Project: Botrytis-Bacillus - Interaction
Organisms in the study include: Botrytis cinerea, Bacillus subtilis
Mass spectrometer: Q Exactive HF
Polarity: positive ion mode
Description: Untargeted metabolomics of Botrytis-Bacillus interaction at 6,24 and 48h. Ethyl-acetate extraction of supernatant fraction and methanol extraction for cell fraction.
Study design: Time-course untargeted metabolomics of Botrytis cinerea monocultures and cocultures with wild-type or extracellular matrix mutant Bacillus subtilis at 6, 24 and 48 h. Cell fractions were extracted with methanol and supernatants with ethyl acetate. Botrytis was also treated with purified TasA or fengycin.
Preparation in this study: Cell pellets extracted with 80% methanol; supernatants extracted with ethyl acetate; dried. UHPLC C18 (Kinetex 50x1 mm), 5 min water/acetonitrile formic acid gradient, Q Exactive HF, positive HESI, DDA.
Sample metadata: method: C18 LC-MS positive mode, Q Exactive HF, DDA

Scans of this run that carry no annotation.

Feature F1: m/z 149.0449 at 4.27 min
strong (>30%): 73.0474 75.0267 91.0581 93.0375 121.0286 149.0443
medium (5-30%): 65.0392 79.9499 112.0773 115.9704 121.0380 130.0547

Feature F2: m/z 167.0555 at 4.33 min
strong (>30%): 89.9164 167.0559

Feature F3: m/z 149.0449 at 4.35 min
strong (>30%): 73.0475 91.0579 93.0369 121.0285 149.0446
medium (5-30%): 53.9393 65.0392 75.0268 115.9706

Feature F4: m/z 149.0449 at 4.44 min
strong (>30%): 73.0476 75.0269 91.0581 93.0370 121.0282 149.0447
medium (5-30%): 63.0632 65.0393 80.8950 115.9699

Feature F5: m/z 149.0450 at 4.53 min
strong (>30%): 73.0473 91.0580 93.0371 121.0285 149.0447
medium (5-30%): 64.9232 65.0392 75.0267 121.0393

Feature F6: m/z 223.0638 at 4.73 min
strong (>30%): 218.1323 223.0636
medium (5-30%): 91.0579 124.9433 209.0105

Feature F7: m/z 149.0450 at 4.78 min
strong (>30%): 73.0473 75.0266 91.0577 93.0369 121.0292 149.0441
medium (5-30%): 65.0389 71.0376 74.0077 79.9987

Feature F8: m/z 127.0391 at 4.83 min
strong (>30%): 127.0391
medium (5-30%): 53.0392 55.0184 71.0497 81.0341 99.0442 109.0290
weak (<5%): 57.0339 86.0965 118.9670

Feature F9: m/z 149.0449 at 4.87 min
strong (>30%): 73.0474 91.0579 93.0368 121.0292 149.0448
medium (5-30%): 65.0393 68.9324 75.0270 121.0381

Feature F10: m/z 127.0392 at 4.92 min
strong (>30%): 127.0391
medium (5-30%): 55.0186 67.9355 71.0498 81.0339 86.0965 99.0444 109.0293
weak (<5%): 53.0393 81.0701

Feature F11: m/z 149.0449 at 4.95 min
strong (>30%): 73.0473 91.0579 93.0368 121.0286 149.0450
medium (5-30%): 65.0394 75.0270 84.9718 129.0258

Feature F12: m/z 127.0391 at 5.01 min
strong (>30%): 127.0392
medium (5-30%): 55.0185 71.0496 81.0337 99.0446 109.0287
weak (<5%): 50.0191 66.0602 86.0969

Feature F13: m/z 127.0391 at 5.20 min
strong (>30%): 127.0392
medium (5-30%): 53.0394 55.0185 67.9353 71.0496 99.0445 109.0290
weak (<5%): 86.0969

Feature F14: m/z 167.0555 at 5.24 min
strong (>30%): 95.0494 107.0859 125.1068 167.0554

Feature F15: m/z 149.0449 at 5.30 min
strong (>30%): 73.0473 75.0267 91.0581 93.0368 121.0287 149.0448
medium (5-30%): 111.0438 115.9697 121.0388

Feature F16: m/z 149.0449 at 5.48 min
strong (>30%): 73.0474 75.0269 91.0578 93.0370 121.0287 149.0450
medium (5-30%): 76.0291 104.9443 121.0391

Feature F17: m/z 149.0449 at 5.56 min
strong (>30%): 73.0473 91.0580 93.0370 121.0288 149.0451
medium (5-30%): 61.8958 63.9133 65.0393 75.0269

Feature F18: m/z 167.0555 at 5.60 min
strong (>30%): 59.8931 95.0495 149.0231 167.0551

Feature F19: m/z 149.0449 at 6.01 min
strong (>30%): 73.0476 91.0581 93.0373 121.0286 149.0450
medium (5-30%): 75.0263 121.0381

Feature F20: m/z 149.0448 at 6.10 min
strong (>30%): 73.0475 91.0578 93.0373 121.0289 149.0452
medium (5-30%): 56.0329 65.0392 121.0387

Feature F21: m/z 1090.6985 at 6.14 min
strong (>30%): 391.2681 721.4469 1090.6979
medium (5-30%): 281.1835 320.2311 365.2533 463.2555 760.5182 832.5022
weak (<5%): 481.2648 562.3170 689.4855 734.5002 1010.5255

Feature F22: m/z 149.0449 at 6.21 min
strong (>30%): 91.0577 93.0369 95.1027 121.0286 149.0443

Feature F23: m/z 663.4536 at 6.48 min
strong (>30%): 327.0768 383.1411 439.2026 495.2661 551.3271
medium (5-30%): 57.0707 224.2128 551.2383 607.3889
weak (<5%): 659.2346

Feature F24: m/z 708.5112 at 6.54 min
strong (>30%): 383.1406 439.2033 495.2656 551.3282
medium (5-30%): 55.0283 57.0706 327.0780 607.3890 663.4464
weak (<5%): 495.1837

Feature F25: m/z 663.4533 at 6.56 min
strong (>30%): 327.0788 383.1394 439.2029 495.2654 551.3279
medium (5-30%): 57.0706 303.3356 607.3894
weak (<5%): 243.2186 556.5532 633.6517

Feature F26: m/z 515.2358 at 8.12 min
strong (>30%): 198.9743 423.1882
medium (5-30%): 303.3250 515.2353
weak (<5%): 216.9839

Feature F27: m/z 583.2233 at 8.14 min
strong (>30%): 198.9744 423.1888 515.2357
medium (5-30%): 164.9295 216.9841 303.3420
weak (<5%): 124.9373 303.3086

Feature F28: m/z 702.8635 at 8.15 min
strong (>30%): 90.9771 158.9642 226.9516

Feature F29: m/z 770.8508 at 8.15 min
strong (>30%): 90.9772 158.9642 226.9515
medium (5-30%): 362.9261

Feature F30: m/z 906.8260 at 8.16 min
strong (>30%): 90.9771 158.9639 226.9514
medium (5-30%): 209.0229 220.8683 286.9904 303.3098 362.9255 621.9200 781.5194 868.4719
weak (<5%): 79.9279 102.1072 102.8771
